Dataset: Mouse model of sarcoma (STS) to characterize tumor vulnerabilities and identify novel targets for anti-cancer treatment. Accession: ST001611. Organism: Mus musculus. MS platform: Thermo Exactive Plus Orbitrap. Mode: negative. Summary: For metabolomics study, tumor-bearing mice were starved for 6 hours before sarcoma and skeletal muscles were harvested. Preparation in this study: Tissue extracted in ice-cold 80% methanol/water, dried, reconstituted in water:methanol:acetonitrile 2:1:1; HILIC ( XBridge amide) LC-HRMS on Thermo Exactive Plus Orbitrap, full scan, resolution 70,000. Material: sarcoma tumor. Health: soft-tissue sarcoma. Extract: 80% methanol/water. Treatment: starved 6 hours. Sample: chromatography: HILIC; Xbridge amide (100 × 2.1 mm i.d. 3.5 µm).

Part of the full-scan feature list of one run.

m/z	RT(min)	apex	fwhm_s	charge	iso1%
487.204	8.41	1.3e6	7	1	21
239.115	8.43	2.9e8	7	1	11
479.237	8.43	2.4e7	6	1	23
337.092	8.43	5.0e6	7	1	11
168.078	8.43	4.0e6	7	1	9
240.112	8.43	3.7e6	7	-	-
321.118	8.43	2.0e6	8	1	14
501.219	8.43	1.9e6	7	1	19
195.125	8.43	1.4e6	7	1	10
166.099	8.43	8.4e5	6	1	10
380.134	8.43	6.3e5	7	1	15
359.074	8.43	4.9e5	9	1	13
743.287	8.44	1.3e6	5	1	31
274.177	8.44	4.7e5	7	1	15
503.162	8.46	9.5e5	7	1	20
563.184	8.46	6.7e5	7	1	22
261.097	8.46	6.4e5	9	1	11
232.071	8.46	5.8e5	9	1	12
112.052	8.48	6.4e5	31	-	-
341.109	8.48	4.6e5	6	1	16
203.104	8.54	1.1e6	7	1	9
665.217	8.69	1.2e6	7	1	27
174.993	8.83	5.0e5	29	1	5
156.991	8.83	4.7e5	4	-	-
236.861	8.88	7.3e5	4	-	-
114.980	8.90	1.0e6	4	-	-
252.893	8.90	6.4e5	5	-	-
192.958	8.90	4.6e5	6	-	-
350.870	8.92	7.7e5	6	-	-
330.880	8.92	7.7e5	21	1	4
194.947	8.92	5.5e5	24	-	-
448.847	8.92	4.8e5	6	-	-
428.857	8.94	4.9e5	20	1	11
310.935	8.96	4.2e6	19	1	7
408.912	8.98	6.6e6	17	1	10
506.888	8.98	4.4e6	16	1	11
686.815	8.98	3.4e6	14	1	19
588.835	8.98	2.7e6	17	-	-
784.793	8.98	2.5e6	13	1	30
142.975	8.98	1.6e6	19	-	-
980.748	8.98	1.2e6	12	1	31
590.833	8.98	1.2e6	17	1	16
434.948	8.98	7.7e5	14	-	-
550.877	8.98	7.1e5	17	-	-
436.907	8.98	7.0e5	13	1	11
532.925	8.98	5.0e5	13	1	13
156.991	9.00	1.3e8	16	1	5
352.945	9.00	3.7e7	13	1	9
450.922	9.00	2.8e7	12	1	12
254.968	9.00	1.6e7	13	1	7
548.898	9.00	1.4e7	10	1	14
646.878	9.00	9.1e6	9	1	16
744.856	9.00	3.9e6	9	1	19
842.836	9.00	2.0e6	9	1	26
882.770	9.00	1.8e6	13	1	29
604.866	9.00	1.3e6	14	1	15
454.919	9.00	9.2e5	12	1	9
940.814	9.00	9.1e5	9	1	30
338.930	9.00	8.4e5	14	1	11
552.896	9.00	6.8e5	10	1	13
650.876	9.00	6.6e5	9	1	19
356.941	9.00	5.2e5	13	1	11
748.855	9.00	4.6e5	9	1	20
534.883	9.00	4.4e5	13	1	12
736.802	9.00	4.0e5	10	1	58
156.985	9.04	8.7e5	19	-	-
452.902	9.09	5.6e5	19	-	-
648.856	9.09	4.0e5	7	1	17
490.857	9.11	2.0e6	21	-	-
492.855	9.11	6.6e5	21	-	-
644.803	9.11	4.2e5	20	-	-
158.970	9.15	1.4e6	22	1	4
212.957	9.15	7.8e5	22	1	6
156.985	9.15	4.6e5	5	-	-
392.880	9.17	3.1e6	21	1	8
114.980	9.17	1.3e6	10	-	-
294.903	9.19	3.5e6	11	1	5
350.870	9.19	8.2e5	8	1	7
252.893	9.19	6.7e5	8	-	-
448.847	9.19	5.8e5	9	1	8
192.958	9.19	4.6e5	10	-	-
154.062	9.21	1.4e6	7	1	7
236.861	9.21	5.7e5	6	-	-
278.929	9.23	1.5e6	5	-	-
376.907	9.23	1.0e6	5	-	-
392.938	9.23	9.2e5	5	1	8
294.961	9.23	7.6e5	6	-	-
474.883	9.23	4.6e5	4	-	-
236.919	9.23	4.1e5	5	-	-
334.896	9.23	4.1e5	5	-	-
238.994	9.25	2.0e6	6	1	6
336.971	9.25	1.6e6	5	1	9
376.964	9.25	1.4e6	5	-	-
360.933	9.25	1.2e6	5	-	-
196.983	9.25	5.6e5	6	-	-
474.941	9.25	5.1e5	5	-	-
220.945	9.25	4.8e5	4	-	-
458.910	9.25	4.3e5	5	-	-
262.955	9.27	2.0e6	5	1	6
344.959	9.27	1.6e6	6	1	7
